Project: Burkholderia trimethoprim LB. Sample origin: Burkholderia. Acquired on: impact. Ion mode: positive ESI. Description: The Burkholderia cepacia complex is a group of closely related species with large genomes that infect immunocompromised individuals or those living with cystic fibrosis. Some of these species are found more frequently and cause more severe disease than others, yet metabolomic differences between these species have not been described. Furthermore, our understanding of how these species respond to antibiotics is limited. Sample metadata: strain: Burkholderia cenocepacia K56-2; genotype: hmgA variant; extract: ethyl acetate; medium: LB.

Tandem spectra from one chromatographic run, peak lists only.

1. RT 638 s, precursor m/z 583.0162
583.014(100)
565.004(4)
543.002(13)
542.007(17)
541.004(61)
495.000(10)
479.976(12)
449.008(11)
448.004(29)
446.997(11)
432.979(9)
415.021(7)
356.007(9)
293.219(10)
282.026(21)
261.006(4)
255.992(4)
254.030(37)
242.011(8)
241.017(11)
240.015(95)
226.000(4)
221.049(9)
213.003(5)
207.034(6)
165.000(7)

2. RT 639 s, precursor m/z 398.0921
263.004(6)
262.009(13)
261.007(100)
245.984(13)
227.019(21)
213.002(5)
211.996(18)
199.025(36)

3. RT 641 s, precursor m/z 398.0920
263.004(10)
262.010(10)
261.007(100)
245.983(15)
227.020(29)
214.011(5)
213.003(6)
211.996(26)
199.024(47)
171.030(6)

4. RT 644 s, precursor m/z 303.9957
303.996(100)
288.973(4)
273.947(5)
258.997(5)
258.004(6)
257.000(38)
255.993(9)
243.972(4)
242.979(4)
241.976(33)
240.969(6)
239.961(2)
224.019(5)
223.012(21)
222.005(3)
213.982(2)
211.012(9)
210.004(6)
208.997(4)
207.989(8)
179.995(3)

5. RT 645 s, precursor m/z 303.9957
303.995(100)
288.973(5)
273.949(3)
258.997(4)
258.003(6)
257.000(43)
255.992(8)
243.974(3)
242.979(4)
241.976(34)
240.968(8)
239.961(2)
226.952(3)
225.010(2)
224.018(5)
223.012(25)
213.981(2)
211.012(11)
210.004(7)
208.996(6)
207.989(4)
179.994(4)

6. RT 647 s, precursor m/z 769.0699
769.067(68)
511.065(8)
510.072(9)
509.070(44)
465.060(8)
464.067(10)
463.063(50)
414.236(6)
263.004(9)
262.009(10)
261.007(100)
245.982(8)
227.020(31)
213.001(5)
211.995(9)
199.025(27)

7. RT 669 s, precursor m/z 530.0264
530.025(100)
512.013(18)
329.015(6)
328.013(37)
286.004(14)
274.986(24)
258.034(7)
257.030(62)
242.007(23)
241.022(14)
215.020(45)
214.011(5)
210.034(76)
209.027(69)
195.011(17)
191.016(14)
181.032(16)
167.016(7)

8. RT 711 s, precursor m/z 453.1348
263.003(7)
262.008(12)
261.006(92)
245.984(12)
227.018(23)
213.002(5)
211.995(10)
205.132(5)
199.023(27)
194.136(11)
193.133(100)
164.106(15)
150.091(5)

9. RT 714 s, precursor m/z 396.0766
263.002(12)
262.009(15)
261.006(100)
245.984(17)
227.019(26)
213.001(5)
211.996(24)
199.025(34)

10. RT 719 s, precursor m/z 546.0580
263.002(11)
262.010(12)
261.007(100)
245.984(9)
227.019(26)
215.020(7)
213.002(5)
211.995(13)
199.024(24)

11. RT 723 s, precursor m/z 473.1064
261.007(35)
227.020(6)
214.108(10)
213.106(100)
211.997(5)
199.024(7)
196.103(23)
195.094(5)

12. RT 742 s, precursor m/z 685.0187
263.004(10)
262.009(13)
261.007(100)
245.984(6)
227.019(21)
211.995(5)
199.024(19)

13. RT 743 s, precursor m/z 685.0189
263.003(9)
262.010(11)
261.007(100)
245.983(6)
227.020(18)
211.995(5)
199.024(15)

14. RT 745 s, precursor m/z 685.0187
263.003(10)
262.010(11)
261.007(100)
245.983(6)
227.019(19)
211.996(4)
199.025(16)

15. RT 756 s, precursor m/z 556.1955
556.195(65)
297.198(11)
296.195(100)
282.990(29)
266.196(15)
261.008(9)
227.020(5)
224.144(4)
223.142(54)
211.118(12)
199.025(6)
180.133(4)
179.128(25)
150.088(7)
122.058(11)
110.057(10)
108.042(16)
95.034(18)

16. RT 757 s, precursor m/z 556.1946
556.195(60)
297.198(15)
296.195(100)
284.987(4)
282.990(27)
266.197(16)
261.007(7)
227.020(6)
224.145(7)
223.142(49)
211.118(13)
199.025(6)
179.128(25)
150.089(5)
122.057(11)
110.057(10)
108.042(14)
95.034(20)

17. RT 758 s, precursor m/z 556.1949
556.193(65)
297.197(11)
296.194(100)
282.988(27)
266.197(17)
261.007(11)
227.020(6)
224.145(6)
223.141(54)
211.118(11)
199.024(5)
179.128(25)
150.089(6)
122.057(11)
110.057(11)
108.042(14)
95.034(19)

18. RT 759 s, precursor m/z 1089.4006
558.193(9)
557.198(18)
556.194(65)
297.198(13)
296.195(100)
282.989(34)
266.196(23)
223.141(8)
211.118(10)
179.128(12)

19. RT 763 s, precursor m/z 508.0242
353.306(8)
263.003(8)
262.010(12)
261.008(100)
245.984(11)
227.020(22)
213.002(7)
211.996(14)
199.025(30)

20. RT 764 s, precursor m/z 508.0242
410.985(9)
380.936(6)
263.004(11)
262.010(15)
261.007(100)
245.984(12)
227.019(22)
213.004(6)
211.996(18)
199.024(34)

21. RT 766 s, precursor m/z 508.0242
412.981(7)
411.986(6)
410.985(25)
380.938(20)
272.001(6)
263.005(11)
262.010(12)
261.008(100)
245.984(14)
227.019(24)
211.996(15)
200.028(4)
199.025(31)
171.032(4)

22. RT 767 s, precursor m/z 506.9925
412.986(5)
411.987(8)
410.985(35)
380.937(22)
318.994(6)
303.972(6)
272.000(10)
263.003(5)
262.010(11)
261.007(100)
245.985(7)
227.020(27)
211.996(10)
199.025(19)

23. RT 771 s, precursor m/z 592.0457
332.045(4)
263.003(9)
262.010(12)
261.007(100)
245.985(9)
227.020(23)
211.996(9)
199.024(25)

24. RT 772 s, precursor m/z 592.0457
263.004(9)
262.011(11)
261.007(100)
245.985(8)
227.020(22)
214.012(4)
211.996(8)
199.025(25)

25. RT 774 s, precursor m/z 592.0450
263.003(9)
262.010(13)
261.008(100)
245.984(8)
227.020(23)
211.997(8)
199.025(23)

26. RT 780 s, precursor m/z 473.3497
473.348(15)
377.222(5)
360.214(4)
359.211(17)
331.232(4)
323.230(12)
322.728(40)
322.226(100)
303.185(6)
285.242(5)
285.174(13)
267.163(15)
223.049(20)
217.127(18)
131.001(17)
112.028(28)
95.085(5)
71.085(4)

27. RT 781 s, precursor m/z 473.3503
473.348(21)
377.220(4)
359.210(17)
323.229(9)
322.728(39)
322.226(100)
303.183(8)
285.174(11)
267.163(13)
223.048(17)
217.127(20)
149.012(5)
131.002(17)
112.028(26)
95.086(6)

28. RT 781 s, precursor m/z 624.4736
622.029(11)
474.351(9)
473.850(29)
473.348(53)
359.210(9)
331.231(4)
326.239(7)
325.235(70)
324.225(17)
323.255(6)
323.229(10)
322.728(32)
322.226(100)
217.127(27)

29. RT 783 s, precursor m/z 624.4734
622.028(22)
474.354(8)
473.851(27)
473.349(52)
359.209(8)
326.237(11)
325.235(100)
324.226(32)
323.255(10)
323.230(11)
322.728(26)
322.226(88)
321.240(23)
251.173(10)
239.149(6)
223.048(6)
217.127(30)
207.159(6)

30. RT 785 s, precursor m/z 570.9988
570.997(39)
530.985(9)
529.990(15)
528.987(44)
498.939(7)
480.983(4)
343.991(8)
328.968(6)
289.980(4)
282.027(12)
254.031(24)
242.010(7)
241.018(13)
240.015(100)
221.051(6)

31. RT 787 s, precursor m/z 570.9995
570.996(35)
530.984(10)
529.989(13)
528.987(44)
513.962(4)
498.941(6)
343.990(7)
328.967(6)
282.026(12)
254.031(23)
242.010(6)
241.016(10)
240.014(100)

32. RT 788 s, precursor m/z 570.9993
570.998(31)
530.987(10)
529.989(14)
528.987(43)
513.964(6)
498.940(5)
343.991(5)
282.025(10)
254.031(20)
242.013(6)
241.017(10)
240.015(100)
221.051(4)

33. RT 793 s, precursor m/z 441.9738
441.973(100)
411.925(6)
393.970(39)
378.011(8)
377.016(10)
376.013(60)
337.979(6)
328.008(7)
323.962(5)
243.992(9)
194.956(7)

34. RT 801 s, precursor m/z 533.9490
533.950(58)
488.956(8)
487.958(19)
486.953(31)
473.928(24)
472.932(24)
471.930(100)
457.913(6)
456.904(9)
453.975(6)
438.949(7)
437.943(7)
419.987(5)
406.974(9)
405.970(32)

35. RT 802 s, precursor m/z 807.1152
807.113(100)
791.103(5)
790.104(6)
789.106(15)
727.086(3)
701.089(4)
700.094(6)
699.090(11)
696.114(3)
695.111(9)
667.116(4)

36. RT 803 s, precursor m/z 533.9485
533.948(50)
488.952(9)
487.958(16)
486.952(22)
473.926(23)
472.932(23)
471.929(100)
457.911(5)
456.906(10)
453.971(6)
439.956(7)
438.949(8)
437.941(8)
423.926(5)
419.985(6)
407.982(7)
406.973(6)
405.969(27)

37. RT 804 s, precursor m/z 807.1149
807.113(100)
791.100(6)
790.107(7)
789.103(14)
761.104(2)
727.084(3)
701.088(4)
700.092(6)
699.090(14)
697.109(3)
696.116(4)
695.112(11)
668.123(2)
667.120(4)
181.086(2)
118.998(2)

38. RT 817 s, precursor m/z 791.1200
791.117(100)
774.103(4)
773.105(11)

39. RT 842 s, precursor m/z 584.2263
584.225(100)
325.230(15)
324.225(97)
294.227(19)
282.989(33)
261.006(17)
252.176(14)
251.173(94)
239.148(21)
227.018(9)
207.159(34)
199.024(8)
178.119(12)
164.105(12)
150.088(8)
136.074(7)
122.058(19)
110.057(16)
109.049(5)
108.042(21)
95.034(50)

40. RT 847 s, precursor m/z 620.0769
360.076(13)
263.004(10)
262.009(13)
261.007(100)
245.985(8)
227.020(24)
211.996(7)
199.025(20)

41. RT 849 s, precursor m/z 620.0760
540.009(4)
360.075(10)
263.003(10)
262.011(9)
261.007(100)
245.984(6)
227.020(20)
211.996(8)
199.025(19)

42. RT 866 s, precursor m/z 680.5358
516.899(8)
516.399(17)
515.897(41)
515.396(68)
369.311(12)
354.270(23)
353.266(100)
351.300(15)
351.261(14)
350.759(36)
350.258(92)
232.147(6)
231.143(75)
223.050(5)
115.086(44)
112.028(14)

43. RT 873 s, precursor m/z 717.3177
717.315(100)
532.122(14)
531.119(41)
365.036(5)
364.042(7)
363.040(43)
300.028(19)
232.096(13)
182.089(9)
181.085(57)

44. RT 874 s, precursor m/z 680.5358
516.399(11)
515.898(29)
515.395(45)
354.270(16)
353.266(100)
351.260(11)
350.759(40)
350.257(91)
231.143(17)

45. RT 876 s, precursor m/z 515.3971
515.395(33)
387.242(17)
351.261(10)
350.759(43)
350.257(100)
331.215(7)
313.273(4)
313.205(12)
295.194(17)
240.148(5)
231.143(39)
223.049(20)
131.001(13)
112.028(29)
95.085(5)

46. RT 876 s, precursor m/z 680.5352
516.399(10)
515.897(29)
515.396(42)
354.269(15)
353.266(100)
351.260(10)
350.759(39)
350.257(93)
231.143(15)

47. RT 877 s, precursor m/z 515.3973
515.396(37)
387.243(17)
351.262(12)
350.759(39)
350.258(100)
331.217(6)
313.205(11)
295.195(20)
240.149(5)
231.143(40)
223.049(23)
131.002(12)
112.028(32)
95.085(4)
85.101(5)
71.085(4)

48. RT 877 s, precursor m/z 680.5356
516.399(9)
515.898(25)
515.396(39)
354.270(16)
353.266(100)
351.261(10)
350.759(36)
350.258(89)
231.143(15)

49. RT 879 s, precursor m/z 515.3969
515.396(34)
387.242(18)
351.260(9)
350.759(42)
350.258(100)
331.215(7)
313.274(4)
313.205(13)
295.195(19)
231.142(35)
223.049(22)
131.001(13)
112.028(28)
95.085(5)

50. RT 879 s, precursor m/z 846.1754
516.399(7)
515.897(22)
515.396(35)
351.260(10)
350.759(41)
350.257(100)

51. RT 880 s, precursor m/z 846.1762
516.399(8)
515.897(23)
515.396(37)
351.260(10)
350.759(43)
350.257(100)
